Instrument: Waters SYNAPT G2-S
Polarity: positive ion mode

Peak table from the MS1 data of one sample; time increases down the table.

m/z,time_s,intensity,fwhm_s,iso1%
236.929,421,1.1e3,9,-
371.326,422,9.0e2,7,-
194.117,423,1.8e3,216,-
305.156,424,2.2e3,229,-
493.202,424,9.2e2,19,-
349.181,427,1.2e3,10,-
178.123,427,1.2e3,6,-
362.304,427,1.2e3,10,-
734.137,427,1.1e3,12,-
650.894,427,1.0e3,13,-
669.306,428,1.0e3,18,-
604.352,429,1.7e3,21,-
277.104,430,2.7e3,171,-
520.330,430,1.9e3,149,-
585.287,430,1.3e3,8,-
175.046,430,1.1e3,11,-
318.279,431,1.7e3,107,-
652.408,432,1.2e3,18,-
437.311,433,3.1e3,16,-
241.236,433,9.1e2,17,-
343.294,434,1.5e3,30,-
457.267,434,1.4e3,49,-
388.252,434,1.0e3,9,-
696.437,435,9.5e2,7,-
365.156,436,3.8e3,164,-
499.104,436,1.3e3,53,-
584.351,436,1.3e3,7,-
733.130,437,3.3e3,9,-
324.253,437,1.8e3,73,-
648.374,438,2.8e3,10,-
321.252,438,1.4e3,96,-
178.123,438,1.3e3,20,-
459.274,438,1.3e3,8,-
236.929,438,1.1e3,13,-
437.231,438,1.1e3,13,-
202.180,438,8.4e2,13,-
180.904,439,1.5e3,150,-
553.311,439,7.7e2,9,-
219.175,440,1.0e3,28,-
353.219,441,1.1e3,24,-
362.305,441,1.1e3,24,-
363.306,441,8.7e2,7,-
228.091,442,7.5e2,14,-
432.278,444,1.6e3,76,-
415.251,446,1.6e3,70,-
239.149,446,1.1e3,12,-
212.852,447,3.5e3,178,-
139.051,447,1.0e3,7,-
562.340,448,1.2e3,17,-
349.180,449,1.1e3,13,-
388.253,449,1.0e3,8,-
214.851,449,9.5e2,8,-
606.365,450,1.5e3,54,-
608.382,450,1.5e3,94,-
162.113,450,1.1e3,7,-
564.356,451,1.7e3,112,-
676.201,452,2.1e3,12,-
581.256,452,9.5e2,13,-
364.319,453,9.2e2,11,-
696.435,453,9.1e2,7,-
347.314,453,8.7e2,14,-
321.130,455,3.4e3,225,-
258.279,456,4.9e3,95,-
176.962,456,9.6e2,7,-
629.314,456,9.0e2,5,-
628.379,457,1.5e3,58,-
149.024,457,1.3e3,45,-
210.124,457,1.2e3,21,-
353.219,457,1.1e3,35,-
713.333,457,9.7e2,6,-
409.182,458,3.4e3,144,-
224.128,458,1.3e3,35,-
672.904,458,8.0e2,11,-
371.227,460,2.3e3,66,-
604.351,461,1.2e3,48,-
131.002,461,1.1e3,48,-
673.336,462,1.1e3,29,-
379.134,462,9.5e2,12,-
178.123,463,1.2e3,35,-
669.307,464,8.4e2,6,-
261.130,465,2.5e3,103,-
672.405,465,2.0e3,102,-
239.149,465,1.1e3,13,-
104.107,465,9.8e2,15,-
236.164,466,9.4e2,29,-
176.962,466,9.2e2,9,-
182.987,468,1.3e3,99,-
652.407,468,1.3e3,15,-
228.089,468,8.2e2,7,-
175.046,469,1.5e3,36,-
343.295,469,1.1e3,24,-
399.249,470,1.6e3,94,-
280.097,471,2.0e3,11,-
584.352,471,1.4e3,39,-
625.281,472,1.2e3,30,-
180.975,473,9.9e2,5,-
124.025,474,2.1e3,33,-
283.174,474,1.7e3,140,-
585.285,474,1.5e3,69,-
410.282,474,1.2e3,21,-
